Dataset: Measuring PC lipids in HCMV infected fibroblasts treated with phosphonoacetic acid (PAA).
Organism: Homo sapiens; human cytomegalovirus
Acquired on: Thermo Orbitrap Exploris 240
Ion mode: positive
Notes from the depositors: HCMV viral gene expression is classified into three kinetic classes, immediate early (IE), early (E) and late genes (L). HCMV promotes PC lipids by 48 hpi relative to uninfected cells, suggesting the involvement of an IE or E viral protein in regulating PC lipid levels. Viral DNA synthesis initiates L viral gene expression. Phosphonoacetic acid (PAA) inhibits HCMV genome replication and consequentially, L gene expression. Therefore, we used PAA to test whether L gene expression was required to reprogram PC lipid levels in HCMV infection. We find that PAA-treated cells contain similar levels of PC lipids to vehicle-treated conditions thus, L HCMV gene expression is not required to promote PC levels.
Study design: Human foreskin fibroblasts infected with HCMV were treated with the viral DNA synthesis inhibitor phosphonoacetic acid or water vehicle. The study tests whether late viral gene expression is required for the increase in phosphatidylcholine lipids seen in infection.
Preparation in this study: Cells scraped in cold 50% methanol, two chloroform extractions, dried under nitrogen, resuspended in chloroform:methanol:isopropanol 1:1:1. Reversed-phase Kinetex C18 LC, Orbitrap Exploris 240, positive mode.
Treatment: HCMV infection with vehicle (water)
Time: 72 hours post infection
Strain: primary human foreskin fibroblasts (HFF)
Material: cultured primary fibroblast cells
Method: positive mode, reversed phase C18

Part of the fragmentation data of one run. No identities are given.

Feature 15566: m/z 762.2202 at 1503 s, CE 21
Medium, 5 to 30%: 88.9564 167.1906 178.8420 184.0733 189.9433 280.2180 344.8356 355.7922 731.2574 | Strong, over 30%: 762.2171

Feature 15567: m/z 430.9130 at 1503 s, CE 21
Medium, 5 to 30%: 85.0901 164.2093 218.2393 358.3268 | Strong, over 30%: 98.9842 158.9642 203.0855

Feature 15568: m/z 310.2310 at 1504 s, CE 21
Medium, 5 to 30%: 98.0231 118.0184 125.1072 155.1192 211.0329 220.9241 263.2761 284.2455 | Strong, over 30%: 207.1855 310.2317

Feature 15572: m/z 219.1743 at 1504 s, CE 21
Medium, 5 to 30%: 79.0240 133.0468 203.0852 203.0966 205.1588 | Strong, over 30%: 219.1743

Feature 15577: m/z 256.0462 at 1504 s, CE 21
Medium, 5 to 30%: 50.9210 59.0863 70.9966 77.9552 203.0848 209.2226 228.8904 | Strong, over 30%: 194.0090 202.0778 256.0461

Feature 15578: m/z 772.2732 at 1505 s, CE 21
Medium, 5 to 30%: 90.0846 135.1110 171.0068 210.7884 221.0844 234.8246 324.1766 521.2376 | Strong, over 30%: 202.0778 772.2753

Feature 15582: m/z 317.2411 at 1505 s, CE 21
Medium, 5 to 30%: 191.9520 233.2376 299.1620 | Strong, over 30%: 102.1278 202.0776

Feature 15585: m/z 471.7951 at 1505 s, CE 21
Medium, 5 to 30%: 90.9053 95.0606 331.9991 349.2908 370.3234 405.3880 429.1031 | Strong, over 30%: 202.0778

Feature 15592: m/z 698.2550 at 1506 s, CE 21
Medium, 5 to 30%: 149.0449 225.0435 239.0941 265.0971 295.1026 369.1235 612.2739 | Strong, over 30%: 202.0775 221.0853 698.2551

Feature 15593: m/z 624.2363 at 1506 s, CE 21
Medium, 5 to 30%: 93.0420 149.0449 221.0846 242.1916 299.0615 369.1221 525.1809 | Strong, over 30%: 202.0779 295.1034 624.2375

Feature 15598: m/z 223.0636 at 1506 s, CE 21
Medium, 5 to 30%: 120.9388 | Strong, over 30%: 149.0234 202.0773 223.0632

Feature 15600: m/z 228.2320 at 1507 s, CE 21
Weak, up to 5%: 69.3205 73.1346 89.7513 142.7724 | Medium, 5 to 30%: 131.7368 139.3263 | Strong, over 30%: 228.2322

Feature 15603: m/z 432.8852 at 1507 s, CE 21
Strong, over 30%: 52.9033 71.0133 98.9841 162.1102 191.2420 199.2375 202.0898 419.1656 432.8848

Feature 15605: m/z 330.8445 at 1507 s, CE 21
Strong, over 30%: 50.1044 59.8522 67.1771 76.4386 99.6282 105.5104 159.3301 180.8422 199.6393 330.8450

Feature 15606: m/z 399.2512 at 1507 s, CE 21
Strong, over 30%: 53.0224 57.1616 62.1163 105.7965 112.1884 144.6655 146.5599 151.9995 291.8655

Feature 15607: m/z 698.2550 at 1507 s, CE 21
Medium, 5 to 30%: 145.9194 215.9220 265.9983 287.2975 301.0170 411.7343 | Strong, over 30%: 203.0853

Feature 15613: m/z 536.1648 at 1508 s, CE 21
Medium, 5 to 30%: 65.0963 71.1038 79.0568 185.0863 299.0611 389.7108 391.9723 415.0384 | Strong, over 30%: 203.0856 536.1630

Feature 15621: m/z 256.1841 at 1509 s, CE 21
Weak, up to 5%: 125.1075 134.8550 182.0540 251.7735 | Medium, 5 to 30%: 194.0094 | Strong, over 30%: 256.1841

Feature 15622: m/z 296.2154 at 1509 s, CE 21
Medium, 5 to 30%: 55.9558 90.9767 125.1074 177.1274 | Strong, over 30%: 203.0849 207.1853 296.2154

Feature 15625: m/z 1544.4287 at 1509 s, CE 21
Medium, 5 to 30%: 181.4435 196.7236 258.0200 285.1106 430.0857 436.6400 1300.6495 1306.2738 | Strong, over 30%: 203.0852

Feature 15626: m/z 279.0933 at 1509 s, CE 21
Medium, 5 to 30%: 50.0683 80.9478 | Strong, over 30%: 149.0233 167.0343 279.0928

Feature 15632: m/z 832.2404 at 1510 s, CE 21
Medium, 5 to 30%: 149.0448 202.0897 221.0851 225.0419 281.0519 299.0618 429.0874 503.1068 | Strong, over 30%: 355.0698 832.2402

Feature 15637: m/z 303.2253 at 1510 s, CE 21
Strong, over 30%: 75.9844 76.9724 102.1277 202.0898

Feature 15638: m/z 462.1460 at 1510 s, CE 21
Medium, 5 to 30%: 72.0915 88.9705 254.2503 357.0330 | Strong, over 30%: 203.0852

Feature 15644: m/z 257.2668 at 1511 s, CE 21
Medium, 5 to 30%: 56.9242 60.9974 82.0241 82.9319 86.0855 126.9802 243.0192 | Strong, over 30%: 257.2670

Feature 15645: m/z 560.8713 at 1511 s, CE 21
Medium, 5 to 30%: 85.0764 150.0400 158.9641 191.1022 560.8743 | Strong, over 30%: 203.0850

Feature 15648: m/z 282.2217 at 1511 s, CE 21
Medium, 5 to 30%: 51.0402 90.9767 172.9104 181.8475 191.7921 | Strong, over 30%: 282.2212

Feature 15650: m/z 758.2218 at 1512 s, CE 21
Medium, 5 to 30%: 149.0446 221.0849 281.0502 355.0699 359.0279 415.0370 429.0889 503.1065 | Strong, over 30%: 299.0616 758.2213

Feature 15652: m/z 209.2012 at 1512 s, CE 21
Weak, up to 5%: 87.0687 91.1179 148.0462 149.0233 | Strong, over 30%: 209.2012

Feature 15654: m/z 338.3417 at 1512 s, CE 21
Medium, 5 to 30%: 53.9026 95.9065 196.8692 256.2636 303.2415 | Strong, over 30%: 338.3411

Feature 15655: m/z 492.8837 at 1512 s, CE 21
Medium, 5 to 30%: 76.9610 162.8399 188.8028 219.8690 245.8114 356.9107 479.3625 492.8835 | Strong, over 30%: 102.1277 158.9641

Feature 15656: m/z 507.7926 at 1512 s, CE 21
Medium, 5 to 30%: 86.8677 144.9919 191.9148 | Strong, over 30%: 203.0856

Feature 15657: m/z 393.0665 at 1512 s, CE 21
Medium, 5 to 30%: 63.9806 149.0231 150.0269 179.9793 330.0638 369.1630 | Strong, over 30%: 203.0854

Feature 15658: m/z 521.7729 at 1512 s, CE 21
Strong, over 30%: 91.9306 103.0478 148.8258 152.1156 188.0425 227.8623 257.8531 269.2959

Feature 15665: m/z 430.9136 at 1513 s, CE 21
Medium, 5 to 30%: 50.9545 55.0418 98.9840 127.1011 139.0609 158.9642 162.1090 207.0519 343.0247 | Strong, over 30%: 203.0859

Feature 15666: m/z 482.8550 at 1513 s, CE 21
Strong, over 30%: 80.9479 107.7169 110.7153 113.5548 146.6344 243.2696 310.4724

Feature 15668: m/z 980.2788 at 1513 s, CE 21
Medium, 5 to 30%: 130.1197 143.9469 235.2600 527.2097 546.1587 549.7885 825.9258 980.2751 | Strong, over 30%: 203.0851

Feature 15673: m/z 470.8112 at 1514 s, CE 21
Strong, over 30%: 149.1316 183.1623 405.1534 416.0707 418.4410 453.7858

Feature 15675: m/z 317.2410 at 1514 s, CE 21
Medium, 5 to 30%: 61.0008 132.1125 141.8721 159.8421 | Strong, over 30%: 102.1277 299.1630

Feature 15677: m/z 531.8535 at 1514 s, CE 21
Medium, 5 to 30%: 82.0451 311.0587 314.0201 371.6631 422.0927 | Strong, over 30%: 203.0855

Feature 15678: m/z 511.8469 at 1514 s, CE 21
Medium, 5 to 30%: 69.9584 77.9624 83.8674 168.1408 210.9883 412.4635 | Strong, over 30%: 203.0852

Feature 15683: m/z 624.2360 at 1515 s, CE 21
Medium, 5 to 30%: 138.9930 150.1978 340.2633 369.1212 456.1805 572.9799 | Strong, over 30%: 203.0862 221.0840 295.1029 624.2352

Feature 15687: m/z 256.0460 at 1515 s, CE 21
Medium, 5 to 30%: 55.9682 57.0736 57.8920 92.0889 190.0833 | Strong, over 30%: 194.0092 256.0458

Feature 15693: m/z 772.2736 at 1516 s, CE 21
Strong, over 30%: 202.0898 221.0844 227.8595 381.9238 493.0054 500.5290 772.2723

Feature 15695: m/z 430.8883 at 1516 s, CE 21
Medium, 5 to 30%: 62.0278 62.0774 93.8954 208.9525 214.0634 266.7813 396.7621 430.8860 | Strong, over 30%: 158.9638 203.0849

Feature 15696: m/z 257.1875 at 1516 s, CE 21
Medium, 5 to 30%: 65.9328 104.8754 | Strong, over 30%: 257.1875

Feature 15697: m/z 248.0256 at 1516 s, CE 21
Medium, 5 to 30%: 50.7641 54.7871 66.8833 72.1456 151.7110 154.2531 | Strong, over 30%: 248.0255

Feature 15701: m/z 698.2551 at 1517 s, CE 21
Medium, 5 to 30%: 149.0448 225.0427 281.0509 488.1257 | Strong, over 30%: 203.0859 221.0842 239.0953 295.1036 369.1221 698.2576

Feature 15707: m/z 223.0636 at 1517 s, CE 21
Medium, 5 to 30%: 66.9487 91.0049 162.1771 194.9028 200.9332 203.0844 207.0325 | Strong, over 30%: 149.0233 202.0777 223.0634

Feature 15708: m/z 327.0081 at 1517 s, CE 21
Medium, 5 to 30%: 92.8797 208.1275 218.7514 | Strong, over 30%: 202.0778 203.0834

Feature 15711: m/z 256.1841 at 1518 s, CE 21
Weak, up to 5%: 195.0121 203.0846 246.3114 | Medium, 5 to 30%: 194.0094 202.0778 | Strong, over 30%: 256.1841

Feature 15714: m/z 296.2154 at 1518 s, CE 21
Weak, up to 5%: 289.2422 | Medium, 5 to 30%: 90.9766 125.1072 186.0120 202.0784 | Strong, over 30%: 207.1855 296.2155

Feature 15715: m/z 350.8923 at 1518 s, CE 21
Medium, 5 to 30%: 112.0902 112.0951 285.2657 350.8916 | Strong, over 30%: 202.0772 309.9431

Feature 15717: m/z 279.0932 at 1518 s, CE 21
Medium, 5 to 30%: 80.9479 167.0338 212.1902 251.0708 | Strong, over 30%: 149.0233 202.0778 279.0925

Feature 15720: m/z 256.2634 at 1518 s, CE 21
Weak, up to 5%: 92.0509 140.9728 203.0839 | Medium, 5 to 30%: 194.0094 202.0776 | Strong, over 30%: 256.2634

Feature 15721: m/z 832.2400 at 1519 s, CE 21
Medium, 5 to 30%: 202.0779 221.0846 239.0951 281.0521 299.0623 355.0959 429.0891 503.1054 | Strong, over 30%: 355.0706 832.2408

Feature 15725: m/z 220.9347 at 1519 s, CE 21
Medium, 5 to 30%: 55.9706 99.0242 133.9854 196.2360 | Strong, over 30%: 90.9768 202.0779 220.9340

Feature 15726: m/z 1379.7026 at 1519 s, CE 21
Medium, 5 to 30%: 220.9570 311.2986 338.3140 461.8946 556.5161 702.4686 1310.1716 | Strong, over 30%: 202.0779

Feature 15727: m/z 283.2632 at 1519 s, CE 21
Medium, 5 to 30%: 71.0008 101.9725 132.8642 231.9160 245.1048 | Strong, over 30%: 202.0778 283.2633

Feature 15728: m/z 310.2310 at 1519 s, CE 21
Medium, 5 to 30%: 63.9555 79.9718 125.1074 133.9503 195.0315 203.0838 277.9758 | Strong, over 30%: 202.0779 207.1860 310.2313
